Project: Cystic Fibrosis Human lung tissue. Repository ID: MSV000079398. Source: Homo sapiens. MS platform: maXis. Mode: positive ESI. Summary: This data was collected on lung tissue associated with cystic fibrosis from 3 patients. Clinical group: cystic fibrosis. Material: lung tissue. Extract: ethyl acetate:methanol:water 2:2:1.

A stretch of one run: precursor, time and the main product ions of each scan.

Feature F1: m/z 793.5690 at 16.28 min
791.5621 5
790.5569 5
789.6004 4
782.5649 5
780.5546 5
771.5056 4
755.5416 3
754.5404 5
733.5523 3
732.5535 5
728.5238 5
652.5385 3
651.5385 11
621.4877 3
607.5550 3
606.5540 14
605.5506 33
265.2531 3
185.0754 8
184.0735 100
146.9822 4
125.0004 4

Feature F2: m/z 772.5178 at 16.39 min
772.5261 14
770.5568 10
770.5036 4
769.5855 7
768.5772 3
759.5632 11
758.5645 27
756.5505 4
755.5351 4
754.5389 9
732.5449 4
728.5144 3
721.4653 3
627.5306 4
597.4771 4
575.4973 3
549.4896 6
186.0791 4
185.0772 12
184.0724 100
146.9810 15
124.9985 7

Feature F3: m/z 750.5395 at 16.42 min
750.5333 22
748.5805 34
748.5238 13
747.5735 5
747.4951 4
746.5895 6
728.5160 6
695.4661 8
611.5357 12
609.5139 9
606.5522 7
571.4658 18
549.4799 15
439.2198 5
388.2883 8
387.2895 18
364.2651 6
361.2734 19
185.0718 8
184.0729 100
146.9811 35
125.0009 4

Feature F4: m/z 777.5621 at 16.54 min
775.6124 10
774.6002 8
766.5687 4
758.5712 7
754.5369 7
722.4801 5
721.4774 15
598.4894 11
597.4840 43
576.5048 8
575.5034 39
549.4911 5
465.2382 12
441.2377 4
392.2963 9
389.3058 8
263.2400 4
239.2356 6
184.0737 88
147.1154 4
146.9821 100
109.1006 5

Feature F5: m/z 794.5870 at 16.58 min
794.5964 8
792.5908 11
791.5613 7
782.5620 4
781.5515 10
780.5504 11
758.5746 3
653.5525 5
651.5402 6
625.5322 3
607.5513 7
606.5536 23
605.5479 42
597.4869 5
575.5049 3
339.2867 3
265.2469 3
185.0755 10
184.0740 100
146.9818 14
124.9985 3
95.0853 3

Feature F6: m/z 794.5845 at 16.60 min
794.5866 11
792.5790 15
791.5499 4
790.5584 5
781.5593 8
780.5445 18
758.5751 5
728.5292 4
654.5558 5
652.5316 3
651.5350 5
607.5482 6
606.5521 26
605.5481 45
597.4788 4
339.2907 3
265.2500 4
185.0773 9
184.0727 100
167.9766 4
146.9820 15
125.0006 5

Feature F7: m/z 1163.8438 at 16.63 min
1160.3495 7
808.5751 11
806.5539 14
804.5554 10
789.5460 11
788.5488 15
787.6037 9
786.5972 10
785.5904 10
784.5900 7
782.5607 20
781.5523 46
780.5529 100
759.5692 11
758.5670 45
755.5368 9
754.5278 13
732.5361 14
721.4688 13
597.4861 9
185.0769 8
184.0733 68

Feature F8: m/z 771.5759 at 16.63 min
769.5775 5
768.5712 11
767.5735 16
766.5733 2
760.5709 5
759.5701 14
758.5656 27
755.5338 2
754.5359 4
721.4784 4
628.5313 3
627.5321 5
598.4905 3
597.4877 8
579.5355 2
575.5010 3
186.0798 3
185.0757 11
184.0738 100
146.9820 11

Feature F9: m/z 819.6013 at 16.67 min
817.5862 4
816.6949 6
816.5621 6
815.6944 5
788.5682 3
781.5583 6
780.5485 12
759.5560 8
758.5612 9
755.5258 4
754.5305 12
695.4503 3
571.4688 5
550.4905 4
549.4841 5
185.0776 10
184.0728 100
146.9792 9
124.9995 4

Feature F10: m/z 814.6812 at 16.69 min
814.6777 6
812.6121 21
812.5399 8
780.5402 7
758.5747 3
629.5411 2
628.5390 8
627.5342 16
342.3127 2
341.3029 5
207.9963 3
186.0808 3
185.0763 7
184.0736 100
146.9808 5
124.9989 3

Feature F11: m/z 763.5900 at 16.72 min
761.5838 6
760.5764 14
759.5720 18
186.0783 4
185.0770 11
184.0748 100
125.0001 3

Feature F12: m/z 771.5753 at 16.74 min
769.5710 2
768.5771 15
767.5743 21
766.5787 3
760.5782 4
759.5737 6
758.5659 19
755.5308 3
754.5295 3
629.5270 2
627.5350 6
597.4795 2
575.5040 4
239.2341 2
186.0767 5
185.0761 11
184.0737 100
146.9812 9
125.0010 2

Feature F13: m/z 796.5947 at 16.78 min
796.5830 17
794.5907 8
793.5878 7
792.5850 5
788.5546 4
784.5767 3
781.5551 8
780.5540 14
758.5607 9
653.5482 5
623.4904 4
608.5641 4
606.5544 12
605.5506 25
597.4949 4
339.2926 3
195.0033 4
185.0779 8
184.0733 100
146.9813 14
135.1155 4
124.9997 4

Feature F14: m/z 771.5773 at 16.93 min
769.5708 12
768.5671 13
767.5712 21
766.5717 4
760.5720 2
759.5712 6
758.5679 8
755.5311 4
754.5247 5
732.5471 2
721.4849 2
629.5345 3
628.5359 6
627.5328 13
341.3029 2
186.0758 3
185.0744 11
184.0737 100
146.9819 8
124.9984 2
98.9857 2

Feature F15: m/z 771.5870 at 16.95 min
771.5800 3
769.5676 13
768.5705 19
767.5736 21
766.5752 4
760.5739 2
759.5704 5
758.5668 9
755.5363 3
732.5419 3
721.4683 3
629.5317 4
628.5349 16
627.5327 22
597.4835 3
341.3032 8
186.0780 3
185.0762 10
184.0731 100
146.9814 8
125.0008 4
119.0883 3

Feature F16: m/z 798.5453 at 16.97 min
798.5388 10
796.5836 26
795.5973 3
794.5999 5
790.5399 4
788.5598 5
786.5721 3
785.5953 4
782.5629 3
780.5406 10
755.5103 3
754.5473 3
654.5481 3
606.5538 7
605.5487 5
597.4965 3
487.2190 3
186.0804 4
185.0741 11
184.0732 100
146.9808 13
125.0004 4
